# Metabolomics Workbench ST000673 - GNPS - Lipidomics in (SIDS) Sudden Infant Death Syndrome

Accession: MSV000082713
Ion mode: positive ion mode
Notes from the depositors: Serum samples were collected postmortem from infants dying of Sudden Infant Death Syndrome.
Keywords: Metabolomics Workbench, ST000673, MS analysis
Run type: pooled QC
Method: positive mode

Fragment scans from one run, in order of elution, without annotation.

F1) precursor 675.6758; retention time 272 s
strong (>30%): 184.072 338.341 616.175 675.681
medium (5-30%): 185.076 303.303 321.314
weak (<5%): 186.079 557.164

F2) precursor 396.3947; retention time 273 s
strong (>30%): 59.063 396.392
medium (5-30%): 338.336 379.367
weak (<5%): 88.115 128.082 295.188 379.306

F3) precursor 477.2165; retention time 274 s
strong (>30%): 279.115 335.178 361.097 417.159
medium (5-30%): 213.164 215.144 223.052 243.175 271.206 305.033 477.218
weak (<5%): 57.073 147.117 159.080 193.041 205.041 241.064 297.126

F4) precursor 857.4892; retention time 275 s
strong (>30%): 797.429 857.489
medium (5-30%): 219.175 275.084 318.092 361.096 579.264
weak (<5%): 643.295

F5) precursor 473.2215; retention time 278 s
strong (>30%): 417.160 473.223
medium (5-30%): 147.022 305.036 361.096 361.191
weak (<5%): 147.117 165.031 210.991 215.081 229.001 249.066 305.132 417.252

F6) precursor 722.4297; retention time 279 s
strong (>30%): 621.310 722.424
medium (5-30%): 102.129 509.184 565.247

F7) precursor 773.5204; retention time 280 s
strong (>30%): 184.073 219.175
medium (5-30%): 153.101 153.138 185.076 191.143 337.273 621.294 621.324 622.323 643.298 755.537 756.472
weak (<5%): 153.062 339.276 566.265 639.328 756.498

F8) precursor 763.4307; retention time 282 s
strong (>30%): 143.118 143.154 616.178 703.299 763.438
medium (5-30%): 621.316 643.294 721.317 722.256
weak (<5%): 142.137 184.074 704.299 721.279

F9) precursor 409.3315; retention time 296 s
strong (>30%): 149.023 150.028 392.292
medium (5-30%): 71.088 113.131 151.077 167.037 168.035 280.165 409.332
weak (<5%): 57.073 165.091 251.163 279.160 293.206 307.231 391.279 391.315

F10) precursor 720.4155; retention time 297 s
strong (>30%): 720.414
medium (5-30%): 100.114 184.073 465.351 466.349
weak (<5%): 83.086 185.077 509.179 579.548 605.546 616.160 616.186 617.188 621.303 660.136 678.148 702.535 702.562

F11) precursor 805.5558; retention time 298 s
strong (>30%): 788.508 805.558
medium (5-30%): 184.071 413.260 414.266 552.353 570.344 616.186 714.438 746.465 770.506 770.538 788.559
weak (<5%): 185.152 334.173 415.275 622.483 787.554

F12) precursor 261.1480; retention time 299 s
strong (>30%): 98.976 99.981 140.001 141.004 158.994 159.030 201.026 220.052
medium (5-30%): 159.998 160.034 180.970 200.059 201.002 201.059 220.101 226.168 242.981 244.153

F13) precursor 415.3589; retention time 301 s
strong (>30%): 151.076 341.306 415.357
medium (5-30%): 85.066 88.116 177.092 191.106 205.122 239.235 359.326 374.327 397.357 398.306
weak (<5%): 102.127 135.082 165.090 257.242 398.365

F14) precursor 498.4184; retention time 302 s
strong (>30%): 201.148 337.273 372.960 372.973 463.375
medium (5-30%): 85.030 88.114 100.117 299.166 319.301 344.937 356.972 399.242 399.267 433.066 449.402 463.439 498.423

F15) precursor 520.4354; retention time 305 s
strong (>30%): 88.113 520.434
weak (<5%): 88.079 102.127 113.055 177.112 184.072 384.377 414.273 433.159 433.340 479.351 503.287 503.313

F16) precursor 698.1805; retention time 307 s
strong (>30%): 638.157 698.177
medium (5-30%): 515.459 521.137 594.168 639.457 656.164
weak (<5%): 579.147 638.452

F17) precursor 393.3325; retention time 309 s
strong (>30%): 393.332
medium (5-30%): 149.023 150.027 151.029 168.035
weak (<5%): 57.072 71.088 95.089 101.108 114.135 147.119 161.145 167.035 169.038 208.113 247.924 280.160 281.169

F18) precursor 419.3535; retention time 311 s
strong (>30%): 149.022 419.351
medium (5-30%): 71.088 85.103 127.150 153.056 275.165 293.173
weak (<5%): 57.075 123.053 141.055 167.032 181.078 235.104

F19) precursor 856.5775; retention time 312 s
strong (>30%): 856.568
medium (5-30%): 671.500 697.522 698.527 796.495 798.565
weak (<5%): 184.074 304.016 575.497 577.510 577.539 579.510 638.461 639.461 675.549 693.380 780.568 797.528

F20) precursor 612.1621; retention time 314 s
strong (>30%): 223.065 281.050 297.084 355.070 612.159
medium (5-30%): 207.032 267.002 299.065 371.106 373.079 487.055 595.131
weak (<5%): 225.046 248.993 265.019 267.019 415.030 577.122

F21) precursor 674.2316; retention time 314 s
strong (>30%): 614.181 616.175
medium (5-30%): 557.149 674.227
weak (<5%): 555.165 615.176 638.140

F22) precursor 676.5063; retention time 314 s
strong (>30%): 184.073 616.178
medium (5-30%): 185.076
weak (<5%): 124.999 658.536

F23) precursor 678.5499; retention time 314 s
strong (>30%): 678.552
medium (5-30%): 184.073 185.076 186.077 618.185
weak (<5%): 125.001 187.079 617.172 660.537 675.535

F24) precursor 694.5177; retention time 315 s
strong (>30%): 579.534 694.516
medium (5-30%): 492.480 664.976
weak (<5%): 74.099 236.233 280.266 345.999 448.784 474.459 474.476 475.474 493.497 616.166 621.331 654.420 665.466

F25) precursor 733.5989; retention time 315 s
strong (>30%): 675.542
medium (5-30%): 184.073
weak (<5%): 616.177

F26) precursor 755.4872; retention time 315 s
strong (>30%): 697.525 755.486
medium (5-30%): 514.464 638.451
weak (<5%): 262.049 492.490 572.482 572.513 696.489 698.539

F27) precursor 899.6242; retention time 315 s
strong (>30%): 899.624
medium (5-30%): 697.517 698.532 795.494
weak (<5%): 100.113 304.029 564.349 599.525 616.179 638.447 639.470 681.312 697.553 699.527 837.414 839.468

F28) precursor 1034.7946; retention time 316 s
strong (>30%): 697.527 1034.794
medium (5-30%): 514.467 638.428 638.449 644.321 698.545
weak (<5%): 412.376 414.283 639.452 643.308 643.331 698.512

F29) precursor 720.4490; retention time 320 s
strong (>30%): 621.348 720.449
medium (5-30%): 184.072 616.179
weak (<5%): 100.113 185.076 415.180 500.484 619.371

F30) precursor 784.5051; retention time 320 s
strong (>30%): 599.503 784.509
medium (5-30%): 132.139 184.074 313.275 665.468 724.546 766.553
weak (<5%): 374.271 541.469 541.488 625.519 625.542 664.485 725.470 740.480 766.521 767.522
